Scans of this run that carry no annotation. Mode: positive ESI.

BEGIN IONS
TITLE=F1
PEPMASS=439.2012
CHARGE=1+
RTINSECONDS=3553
327.0776 100
383.1402 93
439.2028 33
384.1437 14
328.0812 12
END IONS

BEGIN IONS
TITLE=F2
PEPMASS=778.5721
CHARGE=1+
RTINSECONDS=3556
392.3308 100
387.3493 42
418.3458 27
760.6772 19
390.3833 8
637.6652 7
361.2929 6
END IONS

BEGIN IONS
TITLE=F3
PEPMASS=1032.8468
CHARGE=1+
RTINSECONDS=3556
371.4528 100
370.4433 86
372.4520 30
END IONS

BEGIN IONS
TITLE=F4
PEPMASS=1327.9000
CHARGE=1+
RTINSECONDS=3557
664.4814 100
663.4919 57
665.5150 49
608.4688 33
607.4252 26
552.3612 23
495.3215 23
551.4071 22
496.3138 20
609.4332 15
553.2562 9
497.3044 8
440.2142 6
439.2075 5
END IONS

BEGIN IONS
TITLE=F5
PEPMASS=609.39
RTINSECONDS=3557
497.2707 100
553.3339 77
496.2686 50
552.3314 15
609.3969 14
441.2083 10
440.2048 6
495.2647 5
END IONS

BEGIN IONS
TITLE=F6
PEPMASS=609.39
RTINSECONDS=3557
553.3804 100
355.1148 30
552.4369 24
497.3218 9
END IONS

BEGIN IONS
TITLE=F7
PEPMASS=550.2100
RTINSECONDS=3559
221.0839 100
295.1024 37
239.0945 34
225.0426 29
369.1212 28
149.0445 27
281.0505 22
265.2711 16
264.2679 16
299.0612 15
355.0691 10
207.0322 10
147.0653 7
END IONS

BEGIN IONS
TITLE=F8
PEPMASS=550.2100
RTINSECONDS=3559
533.0695 100
221.0617 36
369.0919 34
443.0690 22
295.0803 19
531.5862 13
265.2849 5
264.3126 5
END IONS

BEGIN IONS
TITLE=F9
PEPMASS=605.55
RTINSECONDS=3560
605.5490 100
95.0850 61
109.1008 45
97.1007 33
135.1166 27
121.1008 26
265.2519 24
123.1165 22
111.1164 18
149.1321 12
247.2415 12
137.1322 10
93.0694 8
267.2673 8
END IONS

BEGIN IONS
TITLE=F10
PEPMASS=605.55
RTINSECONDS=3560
265.2777 100
267.2644 38
321.3019 24
531.6413 19
151.1636 8
249.2859 7
549.5695 7
135.1022 6
149.1230 5
165.1467 5
163.1139 5
587.6181 4
END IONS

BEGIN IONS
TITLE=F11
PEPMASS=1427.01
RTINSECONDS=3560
788.8081 100
772.8201 28
763.6625 27
764.8286 22
605.7507 20
577.5808 18
850.5067 17
843.3372 16
1252.8187 14
1390.1235 12
858.3368 12
844.8875 11
1349.6201 10
822.2998 9
END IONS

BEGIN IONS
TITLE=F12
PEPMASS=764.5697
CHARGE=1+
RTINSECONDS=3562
184.0667 100
579.5875 58
404.3914 32
185.0608 21
584.6337 13
663.5671 12
186.1702 7
746.8389 6
746.1166 6
387.4642 5
END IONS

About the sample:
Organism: Homo sapiens
Mass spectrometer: LTQ Orbitrap Velos
Preparation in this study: MPLEx chloroform/methanol extraction, lipid (organic) phase analysed by LC-MS/MS on LTQ Orbitrap Velos, HSS T3 column, positive mode.
This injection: treatment: mock infection; time: 24 h; material: primary human microvascular endothelial cells; method: lipidomics, positive mode, HSS T3 column, LTQ Orbitrap Velos; extract: MPLEx chloroform phase (lipids)
Study: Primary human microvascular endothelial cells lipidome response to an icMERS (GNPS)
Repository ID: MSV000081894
